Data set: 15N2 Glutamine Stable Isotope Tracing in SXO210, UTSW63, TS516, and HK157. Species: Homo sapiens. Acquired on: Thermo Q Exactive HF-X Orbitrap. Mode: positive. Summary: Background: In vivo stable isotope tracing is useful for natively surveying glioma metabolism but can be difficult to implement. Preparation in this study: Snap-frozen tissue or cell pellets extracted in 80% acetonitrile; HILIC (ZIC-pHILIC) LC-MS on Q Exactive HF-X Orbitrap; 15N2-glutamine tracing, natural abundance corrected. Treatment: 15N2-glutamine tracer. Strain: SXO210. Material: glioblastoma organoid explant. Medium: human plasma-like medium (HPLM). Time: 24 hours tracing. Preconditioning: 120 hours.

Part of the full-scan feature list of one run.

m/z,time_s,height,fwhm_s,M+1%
119.085,66,3.6e7,10,4
663.451,66,1.5e7,8,55
91.054,66,1.4e7,8,5
788.294,66,5.3e6,7,29
121.064,66,3.1e6,10,-
98.984,66,2.1e6,10,-
471.330,66,1.7e6,10,20
208.169,66,1.6e6,9,-
766.529,66,1.4e6,9,-
173.132,66,1.0e6,8,-
424.280,66,9.0e5,5,-
642.513,66,8.5e5,8,-
371.314,66,8.4e5,10,-
607.388,66,7.7e5,9,-
432.237,67,4.1e7,10,20
393.285,67,2.5e7,10,19
444.330,67,2.0e7,9,23
532.383,67,1.7e7,9,26
576.409,67,1.2e7,9,33
356.278,67,7.2e6,9,22
354.336,67,4.4e6,9,19
209.153,67,3.4e6,11,21
383.278,67,3.1e6,9,22
244.190,67,2.8e6,9,14
336.325,67,2.6e6,10,24
536.163,67,2.0e6,8,42
105.070,67,1.6e6,16,-
502.372,67,1.6e6,8,-
637.466,67,1.2e6,11,91
584.471,67,1.2e6,7,-
505.387,67,1.1e6,11,60
312.325,67,1.0e6,9,-
772.300,67,9.5e5,6,-
463.330,67,9.2e5,7,-
424.361,67,9.2e5,9,-
628.497,67,8.9e5,9,-
579.425,67,8.7e5,10,72
672.524,67,8.3e5,6,-
483.375,67,8.2e5,8,78
614.481,67,8.1e5,9,-
515.356,67,8.0e5,9,-
101.059,67,7.9e5,7,-
810.555,67,7.6e5,12,41
471.377,67,7.5e5,8,-
102.091,67,7.5e5,10,-
415.211,68,1.3e8,10,20
376.259,68,8.0e7,10,17
488.357,68,1.8e7,9,29
400.304,68,1.2e7,10,21
620.434,68,8.1e6,9,36
399.249,68,5.9e6,9,22
281.137,68,5.3e6,9,14
135.080,68,5.1e6,11,7
708.486,68,4.0e6,9,44
118.065,68,3.9e6,16,-
107.085,68,3.8e6,9,-
266.232,68,3.0e6,9,-
427.303,68,2.9e6,9,27
267.171,68,2.7e6,10,-
590.423,68,2.6e6,8,34
752.513,68,2.4e6,9,43
678.475,68,2.2e6,9,37
271.153,68,2.0e6,10,-
434.778,68,1.9e6,14,44
256.226,68,1.9e6,14,27
352.320,68,1.8e6,9,24
272.257,68,1.8e6,9,-
722.503,68,1.7e6,9,54
549.414,68,1.6e6,9,43
133.064,68,1.5e6,18,-
405.259,68,1.5e6,11,-
227.127,68,1.5e6,11,-
468.387,68,1.5e6,7,-
512.413,68,1.5e6,9,27
659.479,68,1.3e6,10,62
644.491,68,1.3e6,7,32
191.142,68,1.2e6,8,-
460.325,68,1.2e6,10,30
527.401,68,1.2e6,9,93
600.465,68,1.1e6,11,42
526.429,68,1.0e6,9,-
482.403,68,1.0e6,7,-
227.183,68,1.0e6,9,-
225.192,68,9.7e5,7,-
458.346,68,9.4e5,10,-
121.101,68,9.2e5,18,-
438.377,68,8.7e5,10,-
601.437,68,8.6e5,9,75
840.565,68,8.6e5,7,-
452.392,68,8.5e5,7,-
113.059,68,8.3e5,16,-
300.289,68,8.3e5,10,-
703.505,68,8.1e5,14,72
513.386,68,7.5e5,7,77
249.205,69,8.3e6,11,14
453.165,69,6.0e6,10,25
437.192,69,5.2e6,8,22
158.153,69,3.4e6,10,-
271.187,69,3.2e6,10,-
634.450,69,2.4e6,10,43
398.240,69,2.2e6,11,-
546.397,69,2.0e6,7,36
571.427,69,1.9e6,11,80
198.185,69,1.9e6,10,-
384.771,69,1.6e6,10,50
243.684,69,1.6e6,11,-
593.440,69,1.6e6,10,89
615.453,69,1.5e6,11,86
556.440,69,1.4e6,11,30
449.286,69,1.4e6,8,33
535.398,69,1.3e6,6,47
504.351,69,1.3e6,9,-
80.049,69,1.2e6,17,-
796.539,69,1.1e6,9,66
557.412,69,1.1e6,9,54
493.312,69,1.1e6,9,-
623.450,69,1.1e6,7,38
540.445,69,1.0e6,9,-
537.337,69,9.7e5,6,-
474.232,69,9.7e5,12,-
115.075,69,9.2e5,20,-
496.419,69,9.1e5,7,-
570.455,69,8.6e5,9,-
421.284,69,8.5e5,9,-
681.492,69,8.5e5,10,-
772.612,69,8.4e5,9,-
688.518,69,8.3e5,7,-
163.148,69,8.2e5,8,-
491.372,69,8.0e5,8,72
295.116,69,7.6e5,8,-
211.169,70,3.4e6,12,14
109.101,70,2.3e6,20,-
81.070,70,2.0e6,16,-
175.148,70,1.9e6,11,-
93.070,70,1.0e6,12,-
254.211,70,1.0e6,12,-
103.054,70,7.4e5,12,-
228.196,72,7.5e7,12,9
95.085,72,5.2e6,16,-
485.356,72,2.8e6,11,26
217.161,72,8.3e5,8,-
643.378,72,7.9e5,15,55
250.177,73,4.6e6,11,14
243.182,73,3.9e6,14,-
193.158,73,2.8e6,14,-
429.189,73,2.0e6,19,-
297.132,73,1.8e6,18,-
447.199,73,1.6e6,14,21
464.226,73,1.4e6,11,23
316.211,73,1.3e6,11,-
431.205,73,1.3e6,15,23
225.195,73,1.2e6,20,-
372.346,73,1.2e6,11,-
207.159,73,1.2e6,12,-
214.179,73,1.0e6,14,-
448.231,73,9.6e5,14,-
266.151,73,9.1e5,11,-
292.201,73,8.9e5,12,-
111.080,73,8.1e5,22,-
416.299,73,8.1e5,11,-
228.200,74,8.9e5,8,-
322.193,74,8.5e5,12,-
200.164,75,3.3e6,14,-
356.351,75,7.5e5,17,-
97.065,76,1.8e6,28,-
251.185,76,9.5e5,11,-
414.214,76,7.6e5,12,-
123.080,78,2.1e6,22,-
263.081,80,3.5e6,18,18
416.227,80,8.3e5,16,31
688.497,81,1.4e6,18,43
379.248,81,7.8e5,10,-
122.096,82,2.4e7,12,4
585.372,82,2.5e6,20,-
293.190,82,2.0e6,20,33
564.357,82,2.0e6,19,27
172.132,82,1.1e6,22,-
521.333,82,1.0e6,14,19
652.408,82,9.2e5,19,46
423.273,82,8.9e5,7,-
346.221,82,8.3e5,17,-
674.481,82,8.3e5,15,31
608.382,84,1.2e6,18,27
476.305,85,3.7e6,18,19
520.331,85,2.8e6,16,-
156.138,85,1.1e6,16,-
362.758,85,1.0e6,30,41
586.375,85,9.1e5,18,-
433.282,86,7.9e5,17,-
432.278,90,4.7e6,15,-
123.080,90,9.4e5,8,-
388.253,91,6.9e6,15,13
371.226,91,1.1e6,17,19
344.227,93,9.8e6,13,10
327.200,93,2.5e6,13,13
88.076,94,3.0e6,28,-
290.268,94,2.1e6,19,16
283.174,95,7.0e6,11,9
124.087,95,3.1e6,20,-
300.201,97,9.8e6,11,9
219.174,97,9.8e5,24,-
239.148,98,2.6e7,11,7
256.175,98,1.1e7,10,7
150.112,98,5.1e6,19,-
261.130,98,4.3e6,11,8
163.122,98,1.7e6,14,12
258.278,98,1.6e6,18,17
305.156,98,1.3e6,11,-
385.377,98,1.1e6,24,36
274.273,98,1.0e6,18,-
446.236,98,9.3e5,19,20
123.080,98,7.7e5,9,-
277.104,99,1.1e6,11,-
138.091,100,1.3e7,3,-
133.085,102,8.9e5,14,-
195.122,103,4.6e7,9,5
217.104,103,9.5e6,8,5
212.148,103,4.5e6,9,6
114.091,103,3.8e6,24,6
172.096,103,1.9e6,9,-
90.091,103,1.1e6,27,-
233.078,103,1.1e6,9,-
272.257,103,8.1e5,26,-
160.133,103,7.6e5,16,-
298.346,105,1.2e6,26,-
138.091,106,5.3e7,13,4
86.096,107,8.3e5,5,-
88.076,109,4.3e6,46,2
195.058,109,3.6e6,10,7
230.247,110,3.8e6,18,13
151.032,110,9.7e5,10,-
132.102,114,3.5e6,14,-
168.123,117,3.9e6,5,-
335.105,118,4.3e6,10,14
663.451,118,3.0e6,9,50
79.990,118,2.4e6,9,-
176.070,118,2.3e6,9,-
105.042,118,9.6e5,9,-
151.096,119,1.2e7,8,3
160.042,119,6.5e6,9,-
173.078,119,2.2e6,10,-
146.980,119,1.6e6,28,-
788.294,119,8.4e5,10,38
242.283,119,8.0e5,32,-
376.258,121,1.2e7,10,15
144.982,121,4.9e6,36,-
393.284,121,3.9e6,9,18
488.356,121,2.8e6,9,27
444.330,121,2.8e6,10,-
532.382,121,2.7e6,8,20
400.304,121,1.9e6,11,24
576.408,121,1.7e6,11,32
620.434,121,1.2e6,11,37
399.249,121,1.1e6,10,25
415.210,122,1.6e7,11,20
432.236,122,4.7e6,13,-
119.085,123,3.3e6,14,7
360.200,127,6.2e6,14,16
150.112,131,5.8e6,33,-
104.070,132,9.1e5,36,-
301.284,132,9.0e5,17,-
445.184,133,1.7e6,16,29
462.210,133,1.3e6,15,27
272.184,133,8.6e5,23,17
198.185,134,5.0e6,7,6
162.112,134,1.8e6,11,-
208.169,134,1.1e6,9,11
393.172,134,1.1e6,28,-
441.330,134,8.9e5,17,-
226.180,135,4.9e7,9,9
244.190,135,3.3e7,9,9
124.087,135,8.8e6,11,3
266.172,135,4.7e6,8,10
221.169,135,4.1e6,16,20
180.174,135,2.0e6,7,16
274.164,135,1.0e6,9,8
496.338,135,9.5e5,13,27
282.145,135,8.0e5,11,-
240.231,138,1.6e6,10,-
214.252,139,1.3e7,10,8
123.055,139,1.2e7,5,4
125.071,139,7.1e6,6,4
343.294,139,2.2e6,10,22
266.138,139,1.8e6,9,16
206.138,139,7.7e5,8,-
113.071,140,1.9e6,6,-
97.039,140,1.8e6,5,-
326.377,140,1.3e6,10,24
360.362,141,4.6e7,11,21
368.424,141,1.0e7,11,20
340.393,141,2.3e6,14,24
388.392,141,1.2e6,11,29
247.166,142,3.3e6,14,10
154.086,142,2.7e6,9,5
374.340,146,8.9e5,16,26
332.331,147,1.1e8,16,22
312.361,147,1.5e6,16,22
214.090,147,9.1e5,132,-
83.060,148,4.3e6,97,-
74.096,148,1.6e6,135,-
148.097,155,3.9e7,9,-
285.333,155,9.5e5,27,-
239.148,155,9.2e5,14,-
186.221,157,3.1e6,30,-
195.122,159,1.5e6,13,10
148.097,160,4.0e7,6,-
284.330,160,5.6e6,29,-
131.089,160,1.1e6,29,-
212.095,162,4.0e7,140,4
144.982,162,3.2e6,13,-
146.980,162,1.5e6,35,-
138.091,162,1.4e6,13,8
304.299,163,3.4e7,30,14
79.990,164,2.2e6,10,-
149.100,164,1.5e6,29,9
130.086,166,2.7e7,7,-
118.122,166,2.2e6,84,-
130.086,172,2.2e7,14,-
88.076,174,3.9e6,24,-
122.081,174,2.0e6,128,-
125.071,174,1.5e6,21,-
86.096,176,1.4e6,5,-
104.107,176,1.2e6,5,-
430.387,178,2.8e6,55,25
150.112,181,7.3e6,85,-
83.060,181,3.4e6,16,-
171.149,182,1.6e6,153,-
171.112,184,2.2e6,63,-
144.982,186,5.0e6,29,-
88.076,186,4.0e6,32,-
106.086,189,1.2e6,22,-
171.112,190,2.3e6,7,-
166.097,190,1.4e6,88,-
118.086,192,1.9e6,41,-
124.087,194,5.6e6,9,-
134.081,195,3.0e6,21,4
230.139,195,1.9e6,54,-
360.200,196,2.5e6,43,16
122.081,197,1.7e6,18,-
118.122,198,2.4e6,42,-
445.184,198,8.0e5,13,-
226.180,200,1.1e7,8,6
266.172,200,1.1e6,9,10
124.087,202,9.0e6,8,-
244.190,202,6.8e6,8,9
198.185,202,8.4e5,9,12
243.098,203,1.0e6,7,-
271.177,204,1.4e6,11,31
274.164,204,8.0e5,10,17
124.087,205,9.8e6,17,3
125.071,206,5.5e6,11,3
212.164,206,8.9e5,8,12
171.112,207,2.5e6,16,-
270.315,208,1.0e7,34,12
202.180,208,5.6e6,57,9
198.148,208,2.6e6,8,8
216.159,208,1.1e6,9,-
250.050,208,1.1e6,93,7
235.118,208,8.6e5,40,-
247.166,212,5.3e6,16,8
130.086,212,4.1e6,10,5
402.356,212,3.2e6,23,22
102.091,212,9.4e5,16,-
302.196,215,4.5e7,13,11
402.231,215,8.1e5,12,14
234.076,217,1.2e6,35,8
83.060,220,4.7e6,22,-
171.112,221,1.3e6,7,-
88.076,225,2.8e6,78,-
171.112,229,1.2e6,6,-
83.060,232,4.3e6,5,-
144.982,232,1.4e6,55,-
171.149,234,3.0e6,33,-
239.175,235,1.8e6,10,-
132.102,239,1.0e6,20,-
118.086,240,6.0e6,27,-
74.096,241,1.6e6,9,-
118.123,242,9.8e6,9,-
83.060,246,4.5e6,7,-
150.112,247,2.0e7,16,4
118.123,247,1.2e7,6,4
124.087,249,3.8e6,19,-
150.112,250,1.8e7,10,-
118.123,250,1.3e7,10,3
83.060,251,4.4e6,7,-
118.086,253,6.7e6,5,-
164.092,253,6.5e6,13,3
125.071,253,1.7e6,28,-
171.112,256,2.2e6,38,-
74.096,256,1.8e6,16,-
134.117,261,6.1e6,3,-
134.118,264,3.7e7,5,-
86.096,268,9.9e6,5,-
134.117,269,1.3e8,6,5
136.062,269,4.5e6,3,-
134.117,272,1.3e8,8,6
86.096,272,1.2e7,8,4
116.107,272,9.1e5,10,-
136.062,273,1.0e7,7,2
134.120,275,1.1e6,12,-
